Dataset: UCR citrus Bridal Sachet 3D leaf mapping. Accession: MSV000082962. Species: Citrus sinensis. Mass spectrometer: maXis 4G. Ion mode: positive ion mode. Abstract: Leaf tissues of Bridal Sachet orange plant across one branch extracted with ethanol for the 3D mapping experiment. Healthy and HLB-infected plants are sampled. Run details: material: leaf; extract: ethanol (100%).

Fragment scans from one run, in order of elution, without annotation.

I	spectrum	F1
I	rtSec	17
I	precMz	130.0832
# mass	I(rel) (%)
84.038	1
84.077	28
85.078	2
114.005	1
130.083	100

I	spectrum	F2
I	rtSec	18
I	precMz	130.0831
# mass	I(rel) (%)
84.034	2
84.076	21
85.076	1
88.948	2
102.966	1
130.084	100

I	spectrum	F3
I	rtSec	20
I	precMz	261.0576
# mass	I(rel) (%)
100.041	10
109.021	14
116.071	8
125.039	8
144.119	8
151.042	6
196.074	12
207.061	8
216.091	8
229.032	12
243.042	6
259.028	7
261.057	100

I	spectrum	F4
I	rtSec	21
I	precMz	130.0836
# mass	I(rel) (%)
84.038	15
84.076	45
85.060	11
86.092	11
130.083	100

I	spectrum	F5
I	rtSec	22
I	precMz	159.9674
# mass	I(rel) (%)
97.966	60
98.981	49
108.952	31
114.022	94
114.085	49
132.988	49
141.958	51
145.001	100
153.958	74

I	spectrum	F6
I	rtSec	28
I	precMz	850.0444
# mass	I(rel) (%)
137.055	13
212.919	9
244.926	17
245.946	12
248.915	9
274.933	11
285.039	11
289.038	15
297.934	9
299.921	14
360.944	11
365.097	9
383.143	9
385.054	13
460.949	12
463.790	11
500.988	10
503.931	11
523.966	17
543.129	10
543.959	10
552.201	10
559.023	11
563.960	14
584.000	14
589.835	9
597.961	12
614.448	11
630.965	16
635.948	12
675.983	13
696.976	10
808.003	100
809.009	27
810.018	11
850.046	24

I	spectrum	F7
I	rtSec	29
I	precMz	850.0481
# mass	I(rel) (%)
164.919	7
212.915	7
226.067	10
227.926	8
243.945	7
247.935	6
279.987	8
304.149	6
317.938	8
354.966	6
358.935	8
382.109	6
388.911	8
403.953	9
408.714	6
411.940	9
440.827	7
491.974	6
497.990	6
514.808	7
542.723	6
543.947	7
554.756	7
563.953	12
565.953	6
581.957	7
612.897	6
635.958	6
646.402	9
675.993	17
695.984	7
768.052	7
807.842	6
808.003	100
809.007	36
850.050	14

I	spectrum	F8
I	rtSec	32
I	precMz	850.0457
# mass	I(rel) (%)
157.081	20
177.052	9
203.050	7
215.020	8
227.922	10
232.916	7
246.918	8
254.973	8
284.986	12
289.079	8
291.910	9
304.128	8
325.060	9
411.942	23
444.936	10
463.792	9
492.916	9
513.946	9
543.988	10
562.724	12
568.779	8
583.900	7
586.970	9
610.895	8
622.880	8
636.937	8
656.552	9
675.981	12
788.012	10
795.996	8
807.677	8
807.923	17
807.993	100
808.665	8
809.008	25
850.053	14

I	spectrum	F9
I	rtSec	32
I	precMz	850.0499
# mass	I(rel) (%)
173.990	5
230.944	4
235.066	10
245.940	17
286.054	6
300.838	6
302.927	7
317.928	10
358.884	6
359.930	5
359.983	7
386.953	6
419.993	9
420.887	6
441.007	5
479.443	5
506.994	8
508.047	7
545.385	5
559.898	7
572.822	5
655.987	5
675.999	18
676.999	4
678.002	7
691.278	7
758.879	6
807.167	6
807.744	5
808.000	100
808.727	4
809.005	40
846.966	5
850.041	23

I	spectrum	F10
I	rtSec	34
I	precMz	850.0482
# mass	I(rel) (%)
157.079	9
211.915	6
248.928	8
253.001	7
289.094	16
303.060	10
319.928	7
357.962	6
379.037	10
406.009	9
419.787	6
420.837	6
460.749	8
461.011	8
462.009	5
471.966	23
480.814	11
488.758	6
536.028	7
563.957	7
576.631	9
578.797	8
595.001	9
635.952	7
640.872	5
654.407	9
675.986	7
701.836	8
808.003	100
808.958	9
809.005	16
810.048	6
850.046	18

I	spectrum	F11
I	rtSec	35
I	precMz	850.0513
# mass	I(rel) (%)
149.939	9
174.077	11
175.985	6
234.967	6
244.929	6
245.935	7
246.920	12
254.969	6
300.857	14
313.031	6
319.140	8
324.919	11
338.844	6
340.987	7
366.106	5
451.923	6
492.754	6
499.942	7
523.972	7
528.077	6
530.147	7
532.640	11
562.798	6
563.981	17
568.424	7
631.974	9
637.937	8
638.784	8
675.979	9
676.068	6
681.025	9
725.607	7
768.458	6
777.701	8
808.003	100
808.994	10

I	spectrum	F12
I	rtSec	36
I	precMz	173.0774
# mass	I(rel) (%)
84.951	8
98.064	8
102.966	9
104.015	8
111.005	7
112.026	11
125.946	12
129.016	5
130.953	9
136.999	12
148.019	7
150.014	18
160.965	6
167.969	7
171.041	5
173.076	100

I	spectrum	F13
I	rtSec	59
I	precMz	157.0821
# mass	I(rel) (%)
83.048	9
84.950	6
115.958	17
132.983	9
138.018	5
145.024	7
157.080	100

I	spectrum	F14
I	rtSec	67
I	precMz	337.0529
# mass	I(rel) (%)
155.076	4
158.079	5
202.966	4
205.928	4
244.858	3
296.059	5
301.037	7
311.077	5
319.129	5
321.228	5
332.044	5
332.144	6
333.843	3
337.057	100

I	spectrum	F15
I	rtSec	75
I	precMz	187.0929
# mass	I(rel) (%)
84.951	8
90.937	8
118.945	7
126.097	3
128.951	9
130.967	7
136.950	5
142.062	5
142.965	5
146.057	14
148.976	13
155.063	6
159.971	11
163.032	7
163.941	7
169.083	13
169.115	6
171.039	7
177.042	5
181.947	15
181.968	8
187.094	100

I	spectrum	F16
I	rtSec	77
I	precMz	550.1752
# mass	I(rel) (%)
109.096	9
145.026	20
153.056	15
177.056	33
183.066	10
191.029	10
196.067	10
207.056	9
217.047	19
218.057	13
273.076	18
274.075	8
276.054	14
279.002	9
293.070	15
299.047	14
301.095	10
301.149	10
305.062	25
324.001	10
335.077	62
347.043	9
353.088	100
354.088	26
355.076	10
366.091	14
371.101	21
381.075	8
418.133	12
421.118	10
511.037	8
526.502	11
526.682	12
531.177	11
537.967	8
539.011	8

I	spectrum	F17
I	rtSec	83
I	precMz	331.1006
# mass	I(rel) (%)
97.027	5
105.030	100
107.036	5
107.080	6
119.033	7
123.042	15
123.115	6
128.982	5
139.054	5
145.065	5
149.059	11
150.062	6
152.044	8
157.079	5
162.069	6
168.013	6
177.042	8
177.146	5
186.067	7
193.032	8
203.074	15
225.031	5
225.117	5
233.075	9
237.025	7
245.069	10
263.101	8
266.082	5
274.043	5
274.067	7
279.051	9
285.015	6
297.060	23
311.117	20
312.116	9
331.098	37

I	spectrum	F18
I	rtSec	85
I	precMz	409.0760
# mass	I(rel) (%)
117.031	9
136.058	22
144.031	4
145.027	9
146.043	4
149.054	5
153.029	6
163.056	4
175.057	6
177.016	4
177.051	14
178.040	5
198.988	5
199.035	14
201.041	4
212.981	8
218.953	5
233.025	18
239.004	6
249.083	5
255.037	4
259.096	4
271.051	6
291.707	5
294.987	7
297.004	5
305.094	4
308.084	5
324.998	4
340.994	7
367.114	4
368.970	5
391.059	4
396.200	6
401.059	4
409.079	100

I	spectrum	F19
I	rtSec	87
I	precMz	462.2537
# mass	I(rel) (%)
85.024	5
89.054	16
103.037	5
133.084	11
137.059	4
141.088	4
164.978	5
166.048	3
167.021	4
177.108	4
189.091	3
209.089	8
212.072	4
218.925	6
230.904	4
246.793	3
247.111	5
248.990	3
255.084	4
265.140	13
267.098	4
267.154	3
282.738	3
283.174	100
284.180	14
295.056	5
297.167	4
316.888	4
337.051	5
338.131	5
351.985	5
462.251	15

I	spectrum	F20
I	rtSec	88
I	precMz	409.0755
# mass	I(rel) (%)
104.065	6
129.071	4
136.057	6
143.065	4
145.019	7
145.045	9
151.034	6
153.047	4
158.009	5
162.036	14
163.036	4
171.024	5
171.076	4
177.056	55
178.056	24
180.041	4
191.971	7
195.021	4
197.016	5
199.034	23
215.120	5
219.111	5
233.033	37
234.029	4
244.077	4
249.069	8
252.059	5
260.985	4
281.100	6
281.123	10
285.050	5
340.997	4
361.071	4
391.050	7
407.150	4
409.081	100

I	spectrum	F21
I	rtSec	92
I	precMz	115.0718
# mass	I(rel) (%)
90.944	7
97.061	23
97.930	4
98.065	4
105.931	2
108.954	4
115.072	100

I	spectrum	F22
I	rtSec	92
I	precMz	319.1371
# mass	I(rel) (%)
89.060	5
95.070	6
106.093	4
175.072	3
182.127	5
210.912	4
215.022	3
217.981	4
236.096	3
253.053	4
255.076	4
261.127	11
262.045	2
282.099	3
303.149	3
309.093	5
317.115	13
317.215	6
319.136	100

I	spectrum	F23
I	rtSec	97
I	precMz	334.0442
# mass	I(rel) (%)
97.060	8
101.020	6
105.030	100
106.030	26
109.029	6
123.043	15
127.029	12
130.059	8
147.029	11
148.042	8
149.053	9
155.113	7
165.039	5
171.134	7
179.009	9
195.062	4
216.086	7
249.112	4
269.006	4
279.056	12
286.025	10
296.080	4
296.974	4
297.063	35
297.228	7
298.055	7
299.069	8

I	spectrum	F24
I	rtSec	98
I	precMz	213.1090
# mass	I(rel) (%)
107.080	5
125.982	10
142.997	8
143.997	5
162.010	15
163.125	10
175.063	8
177.010	8
195.136	9
203.931	9
211.106	8
213.109	100

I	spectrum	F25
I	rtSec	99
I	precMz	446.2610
# mass	I(rel) (%)
78.042	16
86.092	33
133.057	15
137.117	9
141.055	9
167.020	10
170.061	25
174.135	13
177.060	39
196.071	19
201.122	17
202.103	12
209.128	11
223.089	13
229.042	11
229.116	11
231.000	11
231.168	9
246.145	28
256.033	12
257.073	10
277.081	9
296.194	10
306.935	18
314.212	15
315.162	10
329.093	10
333.176	17
334.181	10
356.087	10
387.101	9
408.941	14
425.011	13
429.230	19
441.270	11
446.261	100

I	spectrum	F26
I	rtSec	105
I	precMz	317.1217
# mass	I(rel) (%)
79.016	30
101.016	30
105.030	100
137.021	19
150.066	26
181.020	27
227.121	15
232.082	40
235.094	30
242.147	13
243.149	26
259.121	15
270.099	16
271.093	15
276.005	22
283.110	19
298.200	21

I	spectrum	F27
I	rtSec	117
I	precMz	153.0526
# mass	I(rel) (%)
89.056	12
93.028	17
93.064	15
94.025	7
107.054	8
111.037	11
125.057	51
130.060	7
135.039	19
138.037	10
153.054	100

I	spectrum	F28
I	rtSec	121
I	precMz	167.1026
# mass	I(rel) (%)
81.050	12
107.031	15
124.084	12
143.996	14
155.025	9
167.101	100

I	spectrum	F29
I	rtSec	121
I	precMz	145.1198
# mass	I(rel) (%)
81.067	6
109.074	8
109.097	88
127.109	100
128.112	5
145.123	11

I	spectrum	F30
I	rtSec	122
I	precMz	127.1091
# mass	I(rel) (%)
84.956	7
85.059	3
86.950	4
109.072	2
109.098	67
127.108	100

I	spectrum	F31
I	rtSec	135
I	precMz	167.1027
# mass	I(rel) (%)
84.951	5
102.964	7
143.997	8
148.124	15
149.052	7
149.098	7
162.005	9
167.102	100

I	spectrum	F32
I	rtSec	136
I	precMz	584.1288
# mass	I(rel) (%)
115.033	19
137.056	17
283.065	17
295.060	13
305.042	20
313.067	51
314.075	13
367.077	24
369.024	17
379.080	13
387.038	37
397.095	16
399.041	15
405.054	31
406.047	19
407.054	15
415.111	20
418.062	21
433.113	13
434.118	18
435.094	15
437.080	27
437.117	27
455.063	29
455.099	76
456.099	17
458.086	22
467.096	19
489.064	24
501.997	15
518.109	20
518.612	19
565.159	29
566.163	15
582.255	13
584.130	100

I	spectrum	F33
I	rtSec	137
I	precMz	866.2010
# mass	I(rel) (%)
103.031	16
149.094	10
285.021	18
296.059	10
313.069	40
337.071	24
343.015	11
350.086	12
369.166	12
370.031	17
387.038	41
389.036	11
397.085	15
405.046	14
406.057	24
407.054	13
413.059	11
415.044	10
415.152	11
416.099	21
433.115	84
435.022	13
435.049	11
439.063	13
441.080	11
502.073	11
527.091	10
539.030	14
547.153	11
565.159	100
565.294	18
566.163	28
587.133	12
588.129	10
693.067	11
813.156	16

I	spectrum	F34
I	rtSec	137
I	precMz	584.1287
# mass	I(rel) (%)
82.031	17
187.050	25
207.065	18
233.071	19
244.089	19
257.100	18
313.071	59
313.317	18
330.007	17
331.049	17
336.039	20
337.080	20
345.036	17
353.019	17
355.078	33
370.982	22
375.040	20
381.106	17
388.031	17
397.092	18
405.064	36
415.102	45
429.070	21
435.059	23
437.091	48
449.132	26
455.088	42
456.169	20
458.081	24
460.090	17
489.052	18
491.577	22
524.115	20
537.247	17
565.148	26
584.123	100

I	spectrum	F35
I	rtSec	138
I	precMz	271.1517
# mass	I(rel) (%)
137.093	3
145.061	3
147.034	3
149.085	3
171.111	4
203.023	2
219.020	3
229.071	3
233.157	3
247.081	3
252.096	3
261.095	3
271.152	100

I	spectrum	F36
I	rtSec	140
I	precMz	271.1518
# mass	I(rel) (%)
95.081	2
144.954	2
158.995	2
179.102	4
179.129	1
194.990	2
212.972	2
234.034	2
241.028	1
244.064	3
246.918	2
252.154	2
264.993	1
271.151	100

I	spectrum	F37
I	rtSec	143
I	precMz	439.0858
# mass	I(rel) (%)
84.886	7
173.076	15
190.037	7
191.030	10
233.099	9
239.008	7
245.164	7
255.120	12
418.048	10
437.015	5
437.139	20
437.243	5
439.091	100

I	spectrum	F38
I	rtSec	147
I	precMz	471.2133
# mass	I(rel) (%)
85.021	12
101.022	9
105.027	8
131.057	9
131.083	9
133.100	10
155.043	8
192.968	8
203.054	9
206.073	8
225.046	8
225.147	13
231.065	9
264.090	7
287.046	7
295.128	9
303.085	15
304.086	19
305.223	8
315.084	8
327.009	10
344.017	11
368.064	8
377.014	8
377.051	12
383.112	8
385.141	11
406.101	9
427.155	11
428.145	9
449.093	30
449.148	8
449.721	12
468.120	9
469.227	10
471.213	100

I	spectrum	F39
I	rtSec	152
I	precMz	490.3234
# mass	I(rel) (%)
89.054	16
103.070	31
105.018	4
107.044	4
131.068	4
133.082	16
135.088	3
147.097	18
147.118	3
153.122	4
157.011	3
177.107	5
191.125	5
216.122	3
221.145	4
227.160	7
234.995	4
235.157	5
250.136	3
259.281	4
265.163	5
289.143	5
304.164	4
323.203	4
341.215	3
356.083	5
397.238	3
419.113	3
429.280	3
453.235	3
473.294	80
474.297	29
476.318	4
477.972	4
487.218	6
490.326	100

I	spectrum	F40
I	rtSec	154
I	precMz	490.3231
# mass	I(rel) (%)
85.056	12
89.057	12
103.072	17
127.033	13
133.083	13
145.048	11
147.048	11
147.102	22
175.025	13
177.028	15
189.114	14
205.089	12
207.067	22
236.167	15
238.085	11
243.155	18
245.157	11
249.063	22
265.157	15
295.145	13
311.069	12
323.374	16
354.098	13
385.249	11
392.127	12
396.031	12
408.124	13
427.080	14
457.127	12
473.291	100
474.310	25
475.299	13
487.236	40
487.273	12
488.211	21
490.329	72
